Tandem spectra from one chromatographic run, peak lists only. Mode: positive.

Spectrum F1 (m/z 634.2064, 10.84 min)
mz,intensity
173.1187,25
299.0468,74
300.0424,20
314.0392,18
344.0451,100
345.0435,10
390.0416,22
390.0661,22
390.1554,16
451.1192,23
542.1663,57
542.1903,16
588.1400,25
588.1811,31

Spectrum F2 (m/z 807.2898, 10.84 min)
mz,intensity
283.0711,34
319.0402,10
319.0576,31
517.0005,14
527.1950,15
561.3762,9
563.0895,9
563.1882,100

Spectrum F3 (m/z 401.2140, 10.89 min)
mz,intensity
127.0907,12
144.0846,10
156.0850,17
158.0983,100
168.0825,82
170.0600,15
174.1173,10
175.1073,13
185.1048,56
196.0844,16
199.1072,33
213.1082,16
283.0858,27
284.1785,15

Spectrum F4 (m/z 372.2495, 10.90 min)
mz,intensity
73.0487,31
74.0489,11
86.0973,9
213.1613,17
248.9896,12
249.9934,9
250.9662,20
251.9681,37
266.0281,11
267.0007,32
267.9987,100
282.0566,13
283.0713,10
356.0692,59

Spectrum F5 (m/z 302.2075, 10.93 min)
mz,intensity
86.0981,100
143.0698,11
143.1171,73
212.0913,9

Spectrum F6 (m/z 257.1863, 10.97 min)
mz,intensity
69.0723,8
70.0675,100
86.0979,28
144.1022,62
257.1838,5

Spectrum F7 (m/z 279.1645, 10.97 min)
mz,intensity
65.0415,4
93.0342,4
121.0275,10
149.0228,100
201.0450,10
279.1660,13

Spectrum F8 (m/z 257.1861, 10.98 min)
mz,intensity
69.0717,15
70.0665,99
86.0969,43
116.0690,3
144.1009,100
257.1863,7

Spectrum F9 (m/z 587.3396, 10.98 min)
mz,intensity
136.0706,5
144.1015,21
146.1237,6
257.1851,40
258.1892,13
258.1983,3
279.1687,100
309.1784,10
331.1619,98

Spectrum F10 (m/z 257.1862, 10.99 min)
mz,intensity
69.0723,12
70.0675,100
86.0981,37
116.0718,3
144.1021,76
257.1847,7

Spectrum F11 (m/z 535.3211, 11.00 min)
mz,intensity
144.1040,13
257.1870,21
279.0919,7
279.1657,100

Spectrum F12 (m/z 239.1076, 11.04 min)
mz,intensity
53.0421,5
77.0410,15
78.0439,9
93.0752,22
94.0752,3
104.0595,47
120.0838,67
121.0842,100
147.0773,16
193.1101,18

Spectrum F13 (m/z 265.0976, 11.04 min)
mz,intensity
55.0574,34
71.9527,4
72.0823,66
91.0540,10
98.9705,8
120.0827,42
149.0357,9
166.0813,10
205.0753,11
208.0339,39
218.8174,8
219.0847,19
219.0993,8
265.0998,100

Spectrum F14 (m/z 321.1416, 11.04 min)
mz,intensity
84.0456,19
84.9624,6
91.0581,26
105.0671,25
119.0478,20
130.0631,21
136.0694,32
136.0792,95
151.0817,30
193.0836,25
247.1069,100
247.1169,19
321.1410,65

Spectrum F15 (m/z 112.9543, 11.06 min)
mz,intensity
55.9386,64
56.9673,22
67.0526,5
71.9295,100
77.0423,11

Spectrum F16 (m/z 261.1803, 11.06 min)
mz,intensity
56.0518,22
57.0376,15
74.0616,36
84.0471,15
86.0978,100
128.0647,4
142.1197,14
143.1176,8
153.0709,5
160.1346,80
169.1320,5
187.1454,38
201.8887,6
261.1790,12

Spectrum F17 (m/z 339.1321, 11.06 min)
mz,intensity
175.1209,3
211.0845,2
286.1409,8
339.1352,100

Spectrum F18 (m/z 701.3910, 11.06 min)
mz,intensity
701.2512,14
701.3845,100
701.4119,38
701.4321,3

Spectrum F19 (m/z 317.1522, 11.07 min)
mz,intensity
72.0454,18
112.0771,20
132.0412,29
159.0639,12
169.0785,20
175.0517,16
184.0925,21
187.0782,21
188.0339,13
261.1210,100
261.1312,47
271.0979,15
299.1466,46
299.1978,16

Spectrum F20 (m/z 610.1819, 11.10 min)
mz,intensity
73.0504,10
147.0641,11
221.0884,16
266.9990,42
281.0483,32
355.0698,100
384.9583,16
400.9774,36
415.0436,5
489.0569,8
593.1757,8
610.1733,24

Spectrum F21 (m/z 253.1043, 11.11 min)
mz,intensity
84.9630,22
92.0589,11
130.8932,14
136.0738,28
137.0824,42
148.9156,66
181.0691,16
193.9060,100

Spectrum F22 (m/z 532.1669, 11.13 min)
mz,intensity
125.0698,9
143.0725,5
147.1000,11
150.0512,10
158.0966,47
168.0805,27
185.1222,11
188.0494,8
196.0766,6
199.0534,100
315.0648,4
358.0581,8
375.0512,18
375.0801,44

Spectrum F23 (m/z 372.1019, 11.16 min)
mz,intensity
73.0474,24
74.0497,9
180.0024,8
192.0014,20
208.0302,13
249.9901,21
250.9716,23
251.9669,66
266.0236,12
267.0012,54
267.9961,100
269.9777,12
282.0519,36
356.0671,58

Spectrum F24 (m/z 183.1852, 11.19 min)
mz,intensity
55.9358,24
56.9451,100
77.0403,22
82.0536,9
96.9366,19
97.9676,34
98.9877,25
100.9324,14
105.0333,10
115.0548,7
116.0442,8
141.9529,14
168.0709,13
183.1838,53

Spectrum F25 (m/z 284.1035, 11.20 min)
mz,intensity
72.9363,3
127.0561,5
149.0620,9
154.0668,55
179.0586,6
180.0819,9
181.0752,100
181.9979,5
199.0927,4
209.0711,25

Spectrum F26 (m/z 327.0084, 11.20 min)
mz,intensity
70.0648,34
77.0401,35
98.9859,100
151.0520,23
152.0648,27
165.0351,14
168.0497,14
174.9881,24
178.0518,20
200.0975,16
203.0332,21
215.0155,27
228.1063,17
251.0569,20

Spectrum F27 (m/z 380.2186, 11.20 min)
mz,intensity
56.0515,4
69.0718,5
74.0623,5
86.0971,14
101.0731,5
120.0833,6
142.1225,11
143.1185,4
166.0874,4
187.1428,100
215.1361,16

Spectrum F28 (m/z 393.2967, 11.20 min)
mz,intensity
123.0339,2
144.0828,2
150.0295,18
165.0551,2
170.0918,10
171.0967,26
183.1019,10
203.0720,5
375.1489,4
376.1527,4
393.2974,100

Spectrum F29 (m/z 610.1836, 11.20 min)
mz,intensity
73.0465,5
147.0657,17
221.0892,18
250.9671,7
265.0244,3
266.9964,43
280.1517,7
281.0487,42
326.9568,17
355.0706,100
400.9832,16
415.0306,11
610.1804,53

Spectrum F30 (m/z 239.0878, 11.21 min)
mz,intensity
58.9978,11
91.0527,5
130.9786,5
156.8912,24
183.0575,100

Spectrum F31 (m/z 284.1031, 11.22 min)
mz,intensity
91.0554,5
127.0594,16
149.0647,7
153.0618,9
154.0670,51
180.0326,5
181.0747,100
196.0692,5
196.0809,14
197.0855,5
209.0652,13
223.0837,11
266.0959,12

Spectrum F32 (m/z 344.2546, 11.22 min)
mz,intensity
55.0587,5
69.0717,12
72.0808,24
77.0390,4
86.0982,62
169.0871,7
185.1662,100
195.1142,6
213.1271,6
213.1602,26
231.1643,6
284.0673,9
326.1584,12
327.0736,25

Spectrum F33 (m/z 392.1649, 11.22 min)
mz,intensity
143.0727,6
144.0770,36
149.0238,100
150.0243,29
155.0763,13
156.0823,10
167.0724,11
170.0946,73
182.0934,20
199.1117,15
199.1254,18
204.0888,23
363.1366,28
375.1317,19

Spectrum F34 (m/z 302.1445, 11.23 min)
mz,intensity
154.0650,4
155.0747,5
167.0729,7
168.0786,10
169.0893,6
170.0980,8
184.1134,10
194.0982,29
196.1160,6
197.0836,6
212.1085,100
243.1222,5
257.1476,7
302.1401,13

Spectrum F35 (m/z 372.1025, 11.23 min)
mz,intensity
73.0487,39
74.0508,11
223.9457,5
248.9902,8
249.9900,21
250.9619,25
251.9672,55
266.0199,16
266.9902,23
267.0025,35
267.9939,100
282.0502,21
327.0793,11
356.0637,34

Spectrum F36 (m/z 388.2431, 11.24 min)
mz,intensity
73.0474,27
86.0933,26
129.0555,25
149.0383,29
172.0954,10
207.0309,11
222.9510,26
248.9898,18
250.9692,39
256.1231,9
265.0267,12
267.0025,100
281.0356,26
355.0748,43

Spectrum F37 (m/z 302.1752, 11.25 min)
mz,intensity
130.0621,4
169.0844,8
170.0935,5
182.0931,6
183.1108,10
184.1062,6
184.1163,8
194.0911,11
194.1032,8
212.1038,100
243.1269,6
257.1343,13
257.1459,10
302.1728,54

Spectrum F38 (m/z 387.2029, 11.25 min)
mz,intensity
98.9767,5
141.0983,9
144.0711,19
144.0805,100
154.0631,10
170.0623,14
171.0952,87
199.1056,7
267.1511,19
297.1214,13
369.1473,10
387.2082,51

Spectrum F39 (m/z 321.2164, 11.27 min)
mz,intensity
55.9400,3
69.0737,5
86.0962,12
94.0666,77
162.1041,3
275.2205,14
321.2159,100

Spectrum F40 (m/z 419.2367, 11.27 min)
mz,intensity
128.1053,14
144.1039,17
149.0201,32
164.1147,14
194.1184,17
198.1134,21
203.0803,15
230.1415,67
245.0820,17
245.0943,19
270.1380,25
335.1979,100
383.2218,60
401.2351,24

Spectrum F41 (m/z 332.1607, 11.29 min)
mz,intensity
96.0684,9
97.0808,19
98.9811,12
105.0700,18
122.0911,10
123.0888,8
158.0901,9
200.0717,10
210.9070,14
213.1370,27
286.1514,12
286.1617,24
315.1597,21
332.1651,100

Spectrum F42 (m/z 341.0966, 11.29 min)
mz,intensity
129.0693,37
152.0645,58
156.0788,100
165.0715,28
166.0738,28
167.0757,28
168.0585,28
229.0441,44
247.0456,23
249.0548,23
265.0543,47
295.1111,19
323.1035,39
324.1736,52

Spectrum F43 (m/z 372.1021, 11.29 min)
mz,intensity
73.0493,27
74.0518,10
129.0540,9
249.9849,15
250.9692,27
251.9712,43
266.0202,12
266.9898,17
267.0016,20
267.9988,100
282.0466,12
354.1776,18
356.0590,28
356.0791,9

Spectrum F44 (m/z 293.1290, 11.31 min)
mz,intensity
91.0534,4
115.0519,5
156.0808,9
157.0887,63
172.0739,3
182.0863,3
183.0919,100
184.0968,25

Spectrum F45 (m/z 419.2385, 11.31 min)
mz,intensity
144.1037,14
149.0192,19
164.1091,13
169.0715,9
212.1258,32
230.1375,76
245.0902,13
257.1859,8
335.1936,100
365.2180,16
383.1974,20
383.2174,70
383.2350,17
401.2589,48

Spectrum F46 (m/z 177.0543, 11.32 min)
mz,intensity
51.0256,20
55.9374,44
56.9679,17
60.9885,10
72.9383,70
77.0406,63
82.9793,19
84.9616,24
96.9576,9
103.0560,100
117.9350,13
121.0283,13
128.9531,14
131.0006,17

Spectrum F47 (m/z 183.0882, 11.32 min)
mz,intensity
55.9381,27
56.9443,100
72.9359,10
96.9387,25
97.9696,77
100.9326,10
105.0294,23
115.0551,16
137.9636,16
140.0513,9
141.9639,11
168.0637,12
181.0776,18
183.0878,47

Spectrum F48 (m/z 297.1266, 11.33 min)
mz,intensity
73.0488,7
103.0557,7
120.0798,22
155.9753,8
190.9960,10
191.0039,14
192.9826,10
205.0163,8
207.0193,9
207.0322,9
248.9884,64
265.0212,62
281.0503,100
297.1292,8

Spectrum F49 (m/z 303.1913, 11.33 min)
mz,intensity
56.0514,6
72.0824,19
84.0818,44
86.0951,17
86.0995,7
125.0686,12
130.0851,100
132.0948,6
176.1475,17
204.1482,52
211.0662,30
285.2156,9

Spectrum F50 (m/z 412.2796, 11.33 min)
mz,intensity
156.1384,100
200.1185,5
236.0987,14
269.2169,26
297.2162,3

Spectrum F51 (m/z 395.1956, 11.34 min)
mz,intensity
246.1395,27
247.1006,24
248.1030,63
262.1187,76
288.1218,16
288.1528,17
290.1035,16
304.1298,42
332.1295,20
332.1513,53
349.1715,57
349.1902,54
360.1463,37
395.1928,100

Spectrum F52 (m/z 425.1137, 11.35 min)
mz,intensity
172.0010,8
185.1020,12
208.0181,13
233.0251,11
264.0920,7
268.1281,12
280.0349,15
292.0393,11
320.0718,50
338.0791,100
356.0853,14
356.0998,19
379.1331,11
384.0988,23

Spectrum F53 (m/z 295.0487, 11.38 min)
mz,intensity
144.9894,19
145.0011,8
147.0151,9
175.0051,100
177.0171,8
177.0264,11
202.9983,8
205.0145,16
207.8298,8
221.0523,17
232.8746,9
249.0435,27
267.1147,9
277.1112,7

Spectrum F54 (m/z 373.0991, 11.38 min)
mz,intensity
73.0487,30
168.0814,9
224.9279,13
250.9758,40
251.9721,19
252.9577,64
266.9944,16
267.0100,24
267.9840,31
268.9940,100
282.0767,9
355.1524,13
356.0940,10
357.0705,61

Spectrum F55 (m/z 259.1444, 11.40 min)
mz,intensity
127.0532,7
128.0606,19
129.0671,8
144.0806,25
153.0685,7
154.0638,28
155.0697,22
167.0723,35
168.0795,18
170.0949,100
182.0945,29
184.0757,7
230.1152,15
242.1180,7

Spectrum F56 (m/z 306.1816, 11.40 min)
mz,intensity
68.0515,6
73.0672,2
84.9604,2
95.0618,31
148.0835,2
194.1191,5
218.0831,14
219.0991,42
288.1696,47
306.1844,100

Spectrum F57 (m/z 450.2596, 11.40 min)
mz,intensity
84.0827,4
126.0901,27
144.1047,3
211.1735,13
239.1727,100
267.1648,32
284.0938,5
432.2364,10
432.2599,22
450.2617,11

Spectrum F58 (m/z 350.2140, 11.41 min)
mz,intensity
72.0850,33
84.0854,4
86.1019,12
88.0740,8
120.0809,38
156.1403,100
157.1357,65
157.1461,22
166.0894,42
279.1064,15
350.2190,90

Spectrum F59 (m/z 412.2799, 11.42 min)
mz,intensity
70.0655,6
116.0675,4
138.1262,6
156.1382,100
200.0238,4
236.1054,3
269.2245,12
297.2045,7
350.1813,4

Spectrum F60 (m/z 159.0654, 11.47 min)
mz,intensity
55.9376,46
56.9443,4
57.9394,4
71.9302,20
72.0849,4
72.9386,100
89.9406,6
100.9493,3
115.0536,3
117.9327,8
128.9516,9

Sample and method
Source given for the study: vinegar
Instrument: Agilent 5977B,  TripleTOF5600
Material: commercial vinegar
Data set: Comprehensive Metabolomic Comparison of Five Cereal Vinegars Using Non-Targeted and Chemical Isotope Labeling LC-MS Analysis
